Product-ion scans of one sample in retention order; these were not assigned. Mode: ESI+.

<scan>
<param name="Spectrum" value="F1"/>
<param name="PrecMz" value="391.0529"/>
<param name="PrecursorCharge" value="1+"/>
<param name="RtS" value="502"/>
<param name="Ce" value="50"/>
<mz_values>102.0994 366.0384 120.0370 262.6877</mz_values>
<intensity_values>100 84 71 70</intensity_values>
</scan>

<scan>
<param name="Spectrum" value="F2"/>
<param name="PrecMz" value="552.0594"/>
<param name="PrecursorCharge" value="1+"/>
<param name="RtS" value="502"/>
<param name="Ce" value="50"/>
<mz_values>114.7482 157.0464 129.2189 88.1428</mz_values>
<intensity_values>100 97 95 91</intensity_values>
</scan>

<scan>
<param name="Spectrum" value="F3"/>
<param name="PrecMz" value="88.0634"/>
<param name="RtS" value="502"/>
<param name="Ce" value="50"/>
<mz_values>70.0653 43.0179 61.2839 72.5685</mz_values>
<intensity_values>100 51 26 25</intensity_values>
</scan>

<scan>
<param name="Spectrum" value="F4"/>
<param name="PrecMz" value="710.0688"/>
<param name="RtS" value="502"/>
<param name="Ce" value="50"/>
<mz_values>459.5281 262.3015 151.9399 136.9224 144.9662</mz_values>
<intensity_values>100 96 89 75 74</intensity_values>
</scan>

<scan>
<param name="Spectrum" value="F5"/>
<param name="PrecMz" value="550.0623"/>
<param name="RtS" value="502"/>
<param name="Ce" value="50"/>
<mz_values>228.4359 228.4112 59.6122 94.1559 60.9331 114.0030 95.2134 72.5442 94.2630 110.1345</mz_values>
<intensity_values>100 89 81 80 78 77 68 67 61 61</intensity_values>
</scan>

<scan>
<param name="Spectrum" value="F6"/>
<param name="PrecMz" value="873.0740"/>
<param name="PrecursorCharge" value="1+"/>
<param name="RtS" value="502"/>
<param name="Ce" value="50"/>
<mz_values>661.0690 475.9508 427.9854 431.4092 116.8638</mz_values>
<intensity_values>100 89 89 88 82</intensity_values>
</scan>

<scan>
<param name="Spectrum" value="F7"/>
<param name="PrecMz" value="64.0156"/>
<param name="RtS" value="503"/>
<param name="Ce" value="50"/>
<mz_values>41.8178 55.9393</mz_values>
<intensity_values>100 95</intensity_values>
</scan>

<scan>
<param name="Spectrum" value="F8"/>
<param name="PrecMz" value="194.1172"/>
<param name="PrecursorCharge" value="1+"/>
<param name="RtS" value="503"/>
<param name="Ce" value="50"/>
<mz_values>194.1180 135.0446 46.7966 140.6145 85.8467 49.4698</mz_values>
<intensity_values>100 95 24 24 23 23</intensity_values>
</scan>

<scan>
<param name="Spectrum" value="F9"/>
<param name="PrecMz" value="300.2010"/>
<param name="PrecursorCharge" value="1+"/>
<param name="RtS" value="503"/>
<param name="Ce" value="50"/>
<mz_values>215.3352 254.1386 113.2921</mz_values>
<intensity_values>100 97 94</intensity_values>
</scan>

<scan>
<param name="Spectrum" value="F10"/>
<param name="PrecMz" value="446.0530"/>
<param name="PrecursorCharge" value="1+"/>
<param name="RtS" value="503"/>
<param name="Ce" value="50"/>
<mz_values>56.8275 187.2664 136.4238</mz_values>
<intensity_values>100 94 88</intensity_values>
</scan>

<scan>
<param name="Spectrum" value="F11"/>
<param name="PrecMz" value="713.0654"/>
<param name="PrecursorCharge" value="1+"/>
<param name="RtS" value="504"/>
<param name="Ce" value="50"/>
<mz_values>150.0079 319.4086 248.9527 545.3811 83.2644</mz_values>
<intensity_values>100 89 86 82 79</intensity_values>
</scan>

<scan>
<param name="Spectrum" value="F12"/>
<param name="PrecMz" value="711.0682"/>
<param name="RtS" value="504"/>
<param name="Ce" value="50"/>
<mz_values>85.2347 533.5453</mz_values>
<intensity_values>100 93</intensity_values>
</scan>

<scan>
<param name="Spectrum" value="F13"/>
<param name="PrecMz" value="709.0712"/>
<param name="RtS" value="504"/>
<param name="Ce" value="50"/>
<mz_values>114.2282 153.0066 115.5258 86.2562 87.4622 306.0609 270.8826 207.2675</mz_values>
<intensity_values>100 94 89 87 86 85 84 76</intensity_values>
</scan>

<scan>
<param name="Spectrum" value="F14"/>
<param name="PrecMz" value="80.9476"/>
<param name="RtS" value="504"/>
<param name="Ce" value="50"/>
<mz_values>80.9478 59.8646 47.6906 74.6128 74.7792</mz_values>
<intensity_values>100 6 6 6 6</intensity_values>
</scan>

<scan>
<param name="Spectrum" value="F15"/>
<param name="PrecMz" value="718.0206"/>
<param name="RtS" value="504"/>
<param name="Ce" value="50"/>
<mz_values>324.4607 81.2578 680.8130 401.8396</mz_values>
<intensity_values>100 92 83 82</intensity_values>
</scan>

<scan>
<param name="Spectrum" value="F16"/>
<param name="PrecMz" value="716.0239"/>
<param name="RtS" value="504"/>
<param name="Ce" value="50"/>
<mz_values>159.0986 111.9359 396.3166 465.3005 612.7950 334.2029</mz_values>
<intensity_values>100 96 93 86 85 84</intensity_values>
</scan>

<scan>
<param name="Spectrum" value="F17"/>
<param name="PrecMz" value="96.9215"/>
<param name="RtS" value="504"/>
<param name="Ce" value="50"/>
<mz_values>64.8922 81.6223 49.7001</mz_values>
<intensity_values>100 78 73</intensity_values>
</scan>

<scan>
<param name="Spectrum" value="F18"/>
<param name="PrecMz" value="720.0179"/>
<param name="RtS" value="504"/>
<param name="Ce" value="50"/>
<mz_values>470.6914 90.2379 79.9279 94.6354 94.5548 127.0513 132.7377 88.4767</mz_values>
<intensity_values>100 98 95 92 87 86 85 78</intensity_values>
</scan>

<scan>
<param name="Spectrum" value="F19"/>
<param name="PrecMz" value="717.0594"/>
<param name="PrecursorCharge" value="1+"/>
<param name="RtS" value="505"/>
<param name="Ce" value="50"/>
<mz_values>402.8996 311.8412 487.2381 125.9024</mz_values>
<intensity_values>100 100 99 95</intensity_values>
</scan>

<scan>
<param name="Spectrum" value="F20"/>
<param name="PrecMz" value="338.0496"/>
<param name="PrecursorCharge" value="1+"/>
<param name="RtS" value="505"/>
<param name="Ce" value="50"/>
<mz_values>277.2901 53.3514 279.3269 248.1953</mz_values>
<intensity_values>100 90 84 84</intensity_values>
</scan>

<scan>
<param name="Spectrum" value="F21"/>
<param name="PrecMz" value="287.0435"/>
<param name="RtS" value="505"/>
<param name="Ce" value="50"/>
<mz_values>180.0805 70.6432 83.4883</mz_values>
<intensity_values>100 71 61</intensity_values>
</scan>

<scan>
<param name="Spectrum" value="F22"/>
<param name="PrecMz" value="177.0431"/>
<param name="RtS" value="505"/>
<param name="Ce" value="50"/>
<mz_values>175.3952 117.2485 49.5617</mz_values>
<intensity_values>100 98 88</intensity_values>
</scan>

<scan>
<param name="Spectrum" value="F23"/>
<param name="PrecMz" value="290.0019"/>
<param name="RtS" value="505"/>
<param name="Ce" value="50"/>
<mz_values>228.4295 146.2076 133.5008 202.5402</mz_values>
<intensity_values>100 73 70 63</intensity_values>
</scan>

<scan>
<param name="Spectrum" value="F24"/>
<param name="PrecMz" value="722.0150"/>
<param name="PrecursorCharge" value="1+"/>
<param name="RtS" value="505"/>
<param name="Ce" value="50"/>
<mz_values>271.1096 507.0836 596.7846 117.0526 164.0504 118.0248</mz_values>
<intensity_values>100 95 95 89 85 82</intensity_values>
</scan>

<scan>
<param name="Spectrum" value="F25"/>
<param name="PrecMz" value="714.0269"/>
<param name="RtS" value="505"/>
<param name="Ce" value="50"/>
<mz_values>352.4331 368.6016 210.6874 227.6136 539.7220 94.3353</mz_values>
<intensity_values>100 97 96 96 93 90</intensity_values>
</scan>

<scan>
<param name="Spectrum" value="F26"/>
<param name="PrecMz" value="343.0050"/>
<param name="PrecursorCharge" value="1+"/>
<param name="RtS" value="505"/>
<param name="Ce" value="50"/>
<mz_values>84.7343 119.2824 78.8229 59.0066 62.2895</mz_values>
<intensity_values>100 90 87 86 82</intensity_values>
</scan>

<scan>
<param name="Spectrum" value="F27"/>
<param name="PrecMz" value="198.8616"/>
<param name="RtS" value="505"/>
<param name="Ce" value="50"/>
<mz_values>80.9477 82.9449 74.0964 170.3008 146.6144</mz_values>
<intensity_values>100 38 24 6 6</intensity_values>
</scan>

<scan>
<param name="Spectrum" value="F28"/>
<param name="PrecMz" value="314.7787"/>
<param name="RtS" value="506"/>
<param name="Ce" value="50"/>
<mz_values>80.9477 82.9447 84.5823 113.1502</mz_values>
<intensity_values>100 21 5 4</intensity_values>
</scan>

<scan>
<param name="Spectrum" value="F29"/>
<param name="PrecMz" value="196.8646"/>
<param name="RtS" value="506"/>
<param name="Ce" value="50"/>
<mz_values>80.9477 60.3402 75.6951 163.4385</mz_values>
<intensity_values>100 6 6 5</intensity_values>
</scan>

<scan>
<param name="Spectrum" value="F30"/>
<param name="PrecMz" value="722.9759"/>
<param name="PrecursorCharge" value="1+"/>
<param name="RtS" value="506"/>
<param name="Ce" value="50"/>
<mz_values>80.9478 547.9303 369.2982 79.0648 429.8866 600.4920</mz_values>
<intensity_values>100 92 80 76 73 70</intensity_values>
</scan>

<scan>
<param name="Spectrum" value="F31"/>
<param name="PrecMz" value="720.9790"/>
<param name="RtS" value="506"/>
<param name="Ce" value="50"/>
<mz_values>80.9477 88.6214 113.4036 91.8590 430.6448 125.5977</mz_values>
<intensity_values>100 50 47 45 43 42</intensity_values>
</scan>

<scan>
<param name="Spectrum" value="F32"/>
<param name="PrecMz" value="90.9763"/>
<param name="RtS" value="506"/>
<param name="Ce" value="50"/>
<mz_values>90.9766 42.5491 62.9820 48.0501</mz_values>
<intensity_values>100 53 47 40</intensity_values>
</scan>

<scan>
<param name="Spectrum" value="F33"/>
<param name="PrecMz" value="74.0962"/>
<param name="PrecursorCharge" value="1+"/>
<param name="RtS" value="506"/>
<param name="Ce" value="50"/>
<mz_values>74.0963 46.0650</mz_values>
<intensity_values>100 11</intensity_values>
</scan>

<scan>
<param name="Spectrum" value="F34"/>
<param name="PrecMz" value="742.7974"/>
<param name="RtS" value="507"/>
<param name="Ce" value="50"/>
<mz_values>80.9477 94.5650 82.9446 246.4250 236.7020 93.5085 159.6915 132.3154 102.4511</mz_values>
<intensity_values>100 43 31 29 26 26 25 25 24</intensity_values>
</scan>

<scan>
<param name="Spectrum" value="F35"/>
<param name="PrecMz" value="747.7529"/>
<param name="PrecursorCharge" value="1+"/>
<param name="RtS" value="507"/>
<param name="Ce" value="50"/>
<mz_values>119.2932 93.5977 97.4661 94.1423</mz_values>
<intensity_values>100 94 93 81</intensity_values>
</scan>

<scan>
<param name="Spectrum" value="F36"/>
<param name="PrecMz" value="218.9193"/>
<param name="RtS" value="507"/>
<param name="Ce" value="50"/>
<mz_values>82.9448 90.9765</mz_values>
<intensity_values>100 24</intensity_values>
</scan>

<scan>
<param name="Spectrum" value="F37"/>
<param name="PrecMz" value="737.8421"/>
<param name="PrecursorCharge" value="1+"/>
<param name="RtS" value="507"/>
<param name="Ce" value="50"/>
<mz_values>690.3964 664.2725 328.2906 80.0745</mz_values>
<intensity_values>100 94 90 75</intensity_values>
</scan>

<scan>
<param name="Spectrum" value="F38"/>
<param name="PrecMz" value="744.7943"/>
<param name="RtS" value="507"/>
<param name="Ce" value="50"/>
<mz_values>80.9477 82.9449 635.4484 368.1095</mz_values>
<intensity_values>100 51 49 45</intensity_values>
</scan>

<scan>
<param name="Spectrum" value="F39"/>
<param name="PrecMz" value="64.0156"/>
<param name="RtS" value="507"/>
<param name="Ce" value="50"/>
<mz_values>64.0157 61.2240 46.0961</mz_values>
<intensity_values>100 6 6</intensity_values>
</scan>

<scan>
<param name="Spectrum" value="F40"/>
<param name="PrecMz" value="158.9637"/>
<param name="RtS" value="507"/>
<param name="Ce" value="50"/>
<mz_values>90.9765</mz_values>
<intensity_values>100</intensity_values>
</scan>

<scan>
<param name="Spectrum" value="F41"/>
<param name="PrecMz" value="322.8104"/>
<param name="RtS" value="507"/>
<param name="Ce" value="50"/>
<mz_values>80.9477 58.8078 217.6263 100.8592 91.8600</mz_values>
<intensity_values>100 7 6 6 6</intensity_values>
</scan>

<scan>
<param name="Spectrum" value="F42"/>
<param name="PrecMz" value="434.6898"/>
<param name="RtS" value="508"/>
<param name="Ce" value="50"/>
<mz_values>82.9448 80.9478 70.6071 100.7502 101.8056 101.4046 52.9626</mz_values>
<intensity_values>100 85 33 28 27 26 25</intensity_values>
</scan>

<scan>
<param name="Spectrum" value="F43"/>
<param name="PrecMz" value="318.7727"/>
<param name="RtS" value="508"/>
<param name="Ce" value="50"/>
<mz_values>82.9450 80.9475 259.7085 69.7848 79.1985 59.8496 56.2585</mz_values>
<intensity_values>100 84 69 65 62 59 56</intensity_values>
</scan>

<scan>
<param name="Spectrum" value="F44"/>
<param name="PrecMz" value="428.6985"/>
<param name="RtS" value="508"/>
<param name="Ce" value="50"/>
<mz_values>80.9479 228.4255 60.6418 57.9424</mz_values>
<intensity_values>100 30 24 23</intensity_values>
</scan>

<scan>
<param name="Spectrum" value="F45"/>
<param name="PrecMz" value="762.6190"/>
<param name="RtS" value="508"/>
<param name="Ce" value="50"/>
<mz_values>80.9477 82.9451 90.9765 249.1430 148.0217 452.5240</mz_values>
<intensity_values>100 54 34 33 30 27</intensity_values>
</scan>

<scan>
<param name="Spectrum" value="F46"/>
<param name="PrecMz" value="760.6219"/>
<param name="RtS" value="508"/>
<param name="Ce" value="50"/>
<mz_values>80.9476 90.9766 226.9515 216.9234 158.9644 85.0982</mz_values>
<intensity_values>100 68 43 43 29 19</intensity_values>
</scan>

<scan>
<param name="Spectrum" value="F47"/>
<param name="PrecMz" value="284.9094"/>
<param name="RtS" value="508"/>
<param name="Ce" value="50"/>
<mz_values>80.9477 90.9764 151.0605 59.6722 89.6843 90.7261</mz_values>
<intensity_values>100 29 5 4 4 4</intensity_values>
</scan>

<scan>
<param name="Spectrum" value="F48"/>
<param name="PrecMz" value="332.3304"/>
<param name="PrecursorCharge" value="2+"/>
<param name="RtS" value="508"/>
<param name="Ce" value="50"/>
<mz_values>91.0541 332.3309 80.9477 240.2684 92.0571 90.9765 241.2728 99.1255 81.7230 321.6318 425.7726 595.8351 171.1091 103.8189 369.8761</mz_values>
<intensity_values>100 60 46 25 8 5 4 4 4 4 4 4 4 3 3</intensity_values>
</scan>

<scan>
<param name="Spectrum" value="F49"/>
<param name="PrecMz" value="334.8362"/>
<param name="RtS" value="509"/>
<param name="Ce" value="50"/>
<mz_values>80.9476 82.9451 90.9769 58.9660</mz_values>
<intensity_values>100 69 26 15</intensity_values>
</scan>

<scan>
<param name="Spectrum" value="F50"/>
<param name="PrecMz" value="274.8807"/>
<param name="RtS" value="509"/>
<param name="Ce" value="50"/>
<mz_values>80.9477 90.9767 231.2887 50.0826 66.2546 67.8397</mz_values>
<intensity_values>100 6 6 5 5 5</intensity_values>
</scan>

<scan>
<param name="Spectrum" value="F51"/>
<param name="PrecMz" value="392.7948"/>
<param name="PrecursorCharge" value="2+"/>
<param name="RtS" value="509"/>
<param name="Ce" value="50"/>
<mz_values>82.9448 269.0764 198.8633 626.5577</mz_values>
<intensity_values>100 49 46 43</intensity_values>
</scan>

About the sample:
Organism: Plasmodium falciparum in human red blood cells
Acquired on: Thermo Orbitrap Exploris 240
Material: red blood cells
Health: infected
Time: 12 h
Strain: PfD7-GFP
Treatment: vehicle (DMSO)
Sample: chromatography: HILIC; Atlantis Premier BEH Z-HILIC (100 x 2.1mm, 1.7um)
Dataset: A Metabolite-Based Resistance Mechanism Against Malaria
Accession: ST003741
